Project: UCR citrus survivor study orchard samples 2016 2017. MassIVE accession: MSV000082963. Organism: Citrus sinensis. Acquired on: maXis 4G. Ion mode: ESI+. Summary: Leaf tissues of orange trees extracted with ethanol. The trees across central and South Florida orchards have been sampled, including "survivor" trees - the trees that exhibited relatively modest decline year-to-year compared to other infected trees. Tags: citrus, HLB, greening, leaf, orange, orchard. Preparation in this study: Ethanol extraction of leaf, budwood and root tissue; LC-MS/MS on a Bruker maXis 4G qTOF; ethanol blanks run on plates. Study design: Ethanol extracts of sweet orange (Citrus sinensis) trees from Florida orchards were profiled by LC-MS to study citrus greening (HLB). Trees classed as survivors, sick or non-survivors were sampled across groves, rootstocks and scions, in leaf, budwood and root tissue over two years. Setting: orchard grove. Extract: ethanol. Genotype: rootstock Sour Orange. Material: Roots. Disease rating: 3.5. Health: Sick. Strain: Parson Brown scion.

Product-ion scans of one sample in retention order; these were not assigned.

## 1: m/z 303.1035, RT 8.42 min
strong (>30%): 289.092
medium (5-30%): 159.041 165.071 182.079 211.074 265.057 271.084 271.309 280.093 281.068 281.092 290.093 298.092 301.105

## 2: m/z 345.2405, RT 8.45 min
strong (>30%): 345.239
medium (5-30%): 81.031 125.056 195.056 243.175 251.269 327.234 343.233
weak (<5%): 159.027 241.150 298.136 312.912 315.132 316.118

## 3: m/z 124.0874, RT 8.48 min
strong (>30%): 124.087
medium (5-30%): 123.058 123.094 124.035

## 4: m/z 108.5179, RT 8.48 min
strong (>30%): 98.512
medium (5-30%): 80.056 87.003 97.515 98.976
weak (<5%): 95.510

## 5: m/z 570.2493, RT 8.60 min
strong (>30%): 570.248
medium (5-30%): 161.137 183.084 286.073 298.075 326.111 326.141 338.099 343.222 345.240 354.131 355.135 502.188 568.243

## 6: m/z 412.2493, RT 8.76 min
strong (>30%): 121.028 182.045 410.272 412.250
medium (5-30%): 122.031 137.024 164.072 180.066 181.070 183.049 206.153 250.108
weak (<5%): 166.051 248.127

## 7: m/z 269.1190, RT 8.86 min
strong (>30%): 228.094 237.096
medium (5-30%): 203.149 207.068 208.101 209.056 216.082 219.086 224.166 228.045 239.051 246.103 257.199 260.113

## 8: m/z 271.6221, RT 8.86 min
strong (>30%): 228.092 237.097 246.104
medium (5-30%): 186.076 200.062 207.068 209.062 213.080 216.074 219.087 229.047 249.103 258.118 260.114

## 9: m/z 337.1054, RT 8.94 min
strong (>30%): 337.104
medium (5-30%): 116.060 129.059 133.100 159.120 161.106 167.001 170.015 171.013 201.004 221.185 225.036 335.158 335.187

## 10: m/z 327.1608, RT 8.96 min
strong (>30%): 159.035 175.040 177.060 217.054 230.089 239.068 241.054 259.084 265.125 281.902 283.221 285.118 297.110 325.183

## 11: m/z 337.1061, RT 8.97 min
strong (>30%): 337.105
medium (5-30%): 161.004 163.109 200.044 223.075 224.919 246.088 271.075 286.177 303.190 304.218 313.112 315.128 317.736

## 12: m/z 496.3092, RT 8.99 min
strong (>30%): 169.123 496.309
medium (5-30%): 85.064 121.027 187.075 251.162 252.175 259.101 265.085 266.219 267.109 275.152 303.189 494.290
